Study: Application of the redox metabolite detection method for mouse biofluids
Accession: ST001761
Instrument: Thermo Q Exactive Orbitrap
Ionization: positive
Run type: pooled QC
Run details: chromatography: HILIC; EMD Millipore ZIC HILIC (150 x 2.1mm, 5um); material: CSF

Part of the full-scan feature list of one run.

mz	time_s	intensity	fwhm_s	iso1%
128.034	628	1.9e4	20	-
493.349	628	1.8e4	24	-
196.980	631	8.1e4	20	-
418.961	631	7.8e4	15	-
390.064	631	5.0e4	28	-
368.082	631	3.4e4	22	-
468.389	631	3.3e4	74	-
449.366	631	3.1e4	42	-
758.219	631	2.9e4	48	-
214.180	631	2.9e4	103	-
261.121	631	2.7e4	20	-
520.435	631	2.5e4	15	-
211.169	631	2.5e4	28	-
106.086	631	2.5e4	13	-
166.097	631	2.2e4	9	-
336.105	631	2.2e4	9	-
142.086	631	2.1e4	13	-
122.060	631	2.1e4	18	-
167.081	633	4.0e4	46	-
244.964	633	3.7e4	15	-
177.055	633	2.9e4	57	-
140.118	633	2.9e4	42	-
252.159	633	2.6e4	26	-
170.129	633	2.4e4	15	-
128.071	633	2.4e4	18	-
612.180	633	2.2e4	13	-
476.321	633	2.1e4	9	-
222.982	635	1.0e5	18	-
142.026	635	5.9e4	11	-
164.008	635	4.0e4	13	-
202.921	635	3.4e4	15	-
293.084	635	3.2e4	13	-
203.223	635	3.1e4	18	-
332.060	635	2.9e4	26	-
243.965	635	2.7e4	9	-
198.112	635	2.5e4	24	-
138.055	635	2.4e4	18	-
117.102	635	1.7e4	13	-
369.053	637	8.1e4	17	-
162.929	637	3.4e4	13	-
391.035	637	3.2e4	9	-
160.120	637	2.9e4	33	-
107.070	637	2.9e4	13	-
96.957	637	2.7e4	9	-
122.006	637	2.5e4	9	-
144.927	637	2.5e4	18	-
685.200	637	2.2e4	11	-
164.930	639	5.0e4	9	-
329.061	639	3.6e4	13	-
101.071	639	3.5e4	13	-
145.170	639	3.5e4	26	-
102.091	639	2.3e4	9	-
166.046	639	2.3e4	11	-
160.181	639	2.3e4	11	-
472.339	639	2.2e4	20	-
131.086	639	2.1e4	9	-
218.984	639	2.1e4	9	-
142.948	642	8.7e4	13	-
237.108	642	3.7e4	11	-
203.007	642	2.8e4	9	-
180.110	642	2.7e4	20	-
220.925	642	2.6e4	11	-
268.190	642	1.9e4	11	-
335.073	644	3.6e4	11	-
223.063	644	3.0e4	26	-
122.096	644	2.6e4	13	-
280.104	644	2.3e4	11	-
329.028	646	3.8e4	28	-
124.041	646	2.9e4	31	-
166.107	646	2.7e4	24	-
166.097	646	2.6e4	13	-
431.384	646	2.2e4	13	-
308.279	646	2.2e4	11	-
291.253	646	2.1e4	9	-
140.126	646	2.0e4	20	-
252.159	646	1.9e4	11	-
251.046	646	1.8e4	11	-
336.105	646	1.8e4	11	-
233.113	648	1.1e5	13	-
504.980	648	8.7e4	39	-
162.998	648	8.2e4	37	-
558.978	648	4.2e4	22	-
276.155	648	3.1e4	9	-
596.938	648	3.1e4	26	-
362.210	648	2.9e4	28	-
337.087	648	2.7e4	9	-
240.142	648	2.6e4	59	-
626.030	648	2.6e4	9	-
144.102	648	2.4e4	13	-
427.039	648	2.3e4	11	-
468.389	648	2.1e4	11	-
240.096	648	2.1e4	9	-
189.149	648	2.0e4	11	-
127.112	648	1.9e4	15	-
750.946	648	1.8e4	13	-
170.117	648	1.8e4	9	-
165.051	650	7.2e4	28	-
728.965	650	5.8e4	26	-
574.957	650	4.7e4	15	-
348.055	650	4.2e4	15	-
225.071	650	2.7e4	13	-
313.051	650	2.6e4	17	-
139.075	650	2.6e4	24	-
350.957	650	2.2e4	9	-
190.035	650	2.2e4	11	-
208.045	650	2.0e4	26	-
332.005	650	1.9e4	11	-
222.112	650	1.8e4	20	-
706.983	653	1.1e5	20	29
200.040	653	7.7e4	33	-
383.013	653	7.5e4	24	-
598.000	653	6.4e4	24	-
685.002	653	5.6e4	13	-
241.067	653	5.5e4	22	-
498.960	653	5.5e4	39	-
691.005	653	4.8e4	20	-
367.098	653	3.8e4	33	-
135.080	653	3.4e4	155	-
447.018	653	3.2e4	9	-
206.067	653	3.1e4	57	-
150.027	653	3.0e4	33	-
295.050	653	2.8e4	11	-
340.087	653	2.8e4	11	-
490.982	653	2.7e4	11	-
280.104	653	2.5e4	33	-
185.117	653	2.5e4	26	-
268.966	655	9.4e4	33	-
226.055	655	6.4e4	17	-
469.000	655	6.4e4	13	-
254.087	655	5.5e4	17	-
174.992	655	5.2e4	50	-
712.998	655	4.8e4	28	-
293.097	655	4.7e4	26	-
448.119	655	4.7e4	17	-
734.979	655	4.5e4	22	-
552.975	655	3.6e4	15	-
580.322	655	3.5e4	39	-
580.960	655	3.4e4	22	-
186.149	655	3.1e4	15	-
182.190	655	3.0e4	24	-
193.002	655	2.9e4	37	-
186.185	655	2.8e4	90	-
124.039	655	2.6e4	48	-
439.020	655	2.5e4	11	-
234.028	655	2.5e4	22	-
414.951	655	2.5e4	13	-
123.080	655	2.4e4	53	-
460.269	655	2.1e4	17	-
268.190	655	2.1e4	9	-
169.086	655	1.8e4	9	-
257.044	657	6.4e4	37	-
334.076	657	2.3e4	11	-
183.138	657	2.1e4	28	-
340.393	657	2.0e4	9	-
502.971	657	1.9e4	9	-
285.200	657	1.9e4	15	-
482.404	659	4.0e4	63	-
220.177	659	2.9e4	63	-
198.112	659	2.7e4	15	-
189.123	659	1.9e4	9	-
387.064	661	9.9e4	22	-
210.061	661	9.5e4	20	-
389.080	661	9.5e4	20	-
90.091	661	8.4e4	37	-
490.124	661	6.5e4	18	-
391.044	661	6.4e4	22	-
313.066	661	5.9e4	22	-
294.007	661	5.3e4	44	-
253.103	661	4.6e4	31	-
349.087	661	4.6e4	17	-
415.042	661	4.3e4	155	-
389.017	661	3.6e4	26	-
334.984	661	3.5e4	22	-
330.029	661	3.3e4	20	-
408.272	661	3.2e4	22	-
101.071	661	3.2e4	64	-
394.352	661	3.1e4	48	-
305.268	661	3.1e4	17	-
358.979	661	3.1e4	15	-
185.092	661	3.0e4	24	-
190.050	661	2.8e4	66	-
395.999	661	2.6e4	17	-
188.129	661	2.4e4	11	-
485.000	661	2.3e4	9	-
111.055	661	2.2e4	26	-
472.339	661	2.2e4	15	-
145.170	661	2.1e4	9	-
195.138	661	2.0e4	13	-
158.117	661	1.9e4	15	-
278.268	661	1.9e4	9	-
128.034	661	1.8e4	13	-
612.181	663	3.2e4	39	-
154.086	663	1.9e4	9	-
367.035	663	1.8e4	9	-
309.984	666	7.2e4	48	-
464.143	666	2.5e4	11	-
153.127	666	2.4e4	22	-
490.982	666	2.3e4	9	-
105.110	668	1.0e5	35	-
327.078	668	5.5e4	28	-
404.994	668	3.5e4	37	-
535.264	668	3.1e4	33	-
138.055	668	2.9e4	39	-
311.028	668	2.9e4	11	-
131.085	668	2.6e4	57	-
138.091	668	2.5e4	11	-
526.960	668	2.2e4	9	-
166.107	668	2.1e4	11	-
101.060	668	1.8e4	18	-
305.097	670	5.7e4	13	-
308.950	670	5.3e4	28	-
356.966	670	4.0e4	44	-
350.155	670	3.2e4	11	-
157.122	670	2.6e4	28	-
84.044	670	2.4e4	22	-
139.075	670	2.2e4	11	-
445.119	670	2.2e4	31	-
223.063	670	1.9e4	11	-
175.112	670	1.9e4	9	-
256.010	672	2.9e4	22	-
406.059	672	2.9e4	20	-
193.122	672	2.2e4	18	-
240.033	674	4.5e4	35	-
292.972	674	3.7e4	26	-
290.948	674	3.0e4	24	-
226.097	674	2.4e4	50	-
166.046	674	2.4e4	20	-
112.039	674	2.4e4	20	-
512.415	674	2.3e4	24	-
154.086	674	2.1e4	11	-
193.159	674	1.8e4	9	-
372.951	677	4.4e4	28	-
758.219	677	3.6e4	31	-
167.154	677	3.3e4	28	-
427.095	677	3.2e4	11	-
305.268	677	2.6e4	22	-
417.039	677	2.6e4	37	-
369.428	677	2.3e4	11	-
289.273	677	2.1e4	26	-
308.279	677	2.0e4	15	-
268.190	677	1.9e4	15	-
183.149	677	1.7e4	9	-
471.105	679	1.6e4	9	-
156.138	681	3.9e4	81	-
361.365	681	2.3e4	18	-
189.149	681	2.2e4	13	-
180.159	681	2.0e4	22	-
431.384	681	1.9e4	11	-
142.086	681	1.8e4	13	-
260.196	683	5.7e4	15	-
265.111	683	5.6e4	42	-
164.930	683	5.2e4	24	-
168.123	683	3.5e4	11	-
202.990	683	3.5e4	26	-
362.211	683	3.0e4	33	-
521.381	683	3.0e4	11	-
178.035	683	2.9e4	96	-
109.101	683	2.6e4	11	-
493.349	683	2.5e4	13	-
317.149	683	2.5e4	13	-
173.154	683	2.4e4	70	-
238.180	683	2.4e4	9	-
117.102	683	2.2e4	9	-
127.112	683	1.9e4	15	-
252.159	683	1.8e4	9	-
164.128	683	1.8e4	13	-
686.200	683	1.7e4	15	-
141.066	683	1.6e4	9	-
142.948	685	9.3e4	42	-
202.921	685	5.3e4	24	-
217.950	685	3.0e4	26	-
122.006	685	3.0e4	28	-
125.096	685	2.9e4	42	-
236.113	685	2.9e4	42	-
468.389	685	2.7e4	39	-
332.005	685	2.4e4	22	-
120.972	685	2.2e4	15	-
144.927	688	4.8e4	26	-
156.077	688	4.4e4	39	-
243.965	688	4.1e4	20	-
220.925	688	2.9e4	20	-
220.182	688	2.9e4	114	-
312.167	688	2.9e4	26	-
160.120	688	2.9e4	42	-
708.486	688	2.7e4	18	-
186.944	688	2.6e4	15	-
203.223	688	2.6e4	15	-
261.121	688	2.4e4	31	-
251.046	688	2.3e4	9	-
183.138	688	2.0e4	9	-
320.001	688	2.0e4	26	-
336.310	688	2.0e4	20	-
158.118	688	1.8e4	20	-
225.071	690	2.4e4	37	-
448.349	690	2.3e4	18	-
283.957	690	2.3e4	9	-
183.102	690	2.2e4	35	-
210.196	692	3.4e4	50	-
253.179	692	2.8e4	50	-
230.916	692	2.6e4	18	-
111.055	692	2.4e4	15	-
166.064	692	2.0e4	18	-
251.070	692	1.9e4	9	-
418.961	694	5.4e4	9	-
386.080	694	3.9e4	9	-
120.044	694	3.0e4	103	-
600.519	694	2.6e4	15	-
217.107	694	2.4e4	9	-
612.181	694	2.3e4	9	-
122.071	694	2.3e4	11	-
374.062	694	2.1e4	15	-
175.112	694	2.0e4	13	-
200.201	694	1.9e4	11	-
380.336	694	1.7e4	9	-
347.071	696	7.3e4	24	-
125.038	696	3.6e4	20	-
145.170	696	3.1e4	13	-
124.040	696	2.8e4	59	-
685.201	696	2.7e4	83	-
159.065	696	2.5e4	18	-
132.102	696	2.4e4	42	-
185.117	696	2.3e4	20	-
290.907	696	1.7e4	9	-
174.998	699	6.4e4	22	-
281.953	699	6.2e4	13	-
191.958	699	5.0e4	15	-
211.019	699	4.7e4	15	-
134.966	699	3.9e4	18	-
215.973	699	3.7e4	18	-
231.950	699	3.4e4	22	-
209.968	699	3.4e4	15	-
193.122	699	3.3e4	33	-
352.903	699	3.0e4	11	-
303.935	699	2.9e4	13	-
193.991	699	2.8e4	9	-
226.159	699	2.8e4	74	-
369.053	699	2.6e4	20	-
268.190	699	2.3e4	37	-
280.162	699	2.0e4	13	-
150.931	699	1.9e4	15	-
157.122	699	1.8e4	11	-
164.128	699	1.8e4	9	-
232.984	701	9.2e4	20	-
211.002	701	7.7e4	13	-
268.925	701	4.5e4	13	-
190.924	701	4.1e4	18	-
252.029	701	3.6e4	15	-
268.913	701	3.4e4	11	-
172.922	701	3.2e4	13	-
196.941	701	2.9e4	18	-
185.154	701	2.4e4	37	-
174.040	701	2.4e4	26	-
198.112	701	2.3e4	9	-
236.051	701	2.3e4	11	-
265.975	701	2.2e4	11	-
251.046	701	2.1e4	9	-
218.984	701	2.0e4	24	-
195.025	703	9.4e4	15	-
247.056	703	8.9e4	15	-
217.007	703	8.2e4	22	-
602.020	703	5.6e4	15	-
366.066	703	5.3e4	18	-
175.144	703	4.7e4	20	-
74.098	703	4.2e4	9	-
255.008	703	4.0e4	26	-
465.376	703	3.6e4	131	-
193.008	703	2.9e4	13	-
269.037	703	2.9e4	13	-
304.161	703	2.7e4	13	-
214.939	703	2.5e4	15	-
170.117	703	2.4e4	18	-
127.112	703	2.0e4	13	-
215.164	703	1.9e4	15	-
276.897	705	2.6e4	11	-
112.039	705	2.5e4	24	-
317.149	705	2.5e4	18	-
278.268	705	2.2e4	11	-
686.200	705	2.2e4	11	-
166.064	705	2.2e4	11	-
332.998	705	2.1e4	33	-
220.133	705	2.0e4	9	-
277.179	705	2.0e4	28	-
154.086	705	1.9e4	13	-
332.005	705	1.9e4	9	-
217.107	705	1.9e4	22	-
388.048	705	1.8e4	13	-
116.002	705	1.7e4	13	-
221.149	707	4.2e4	20	-
613.157	707	3.7e4	13	-
150.128	707	2.9e4	70	-
340.267	707	2.8e4	103	-
172.097	707	2.8e4	46	-
175.112	707	2.4e4	11	-
211.169	707	2.4e4	15	-
109.101	707	2.4e4	15	-
139.075	707	2.3e4	46	-
142.086	707	2.0e4	11	-
422.337	707	1.8e4	11	-
157.086	707	1.7e4	9	-
641.148	709	6.1e4	13	-
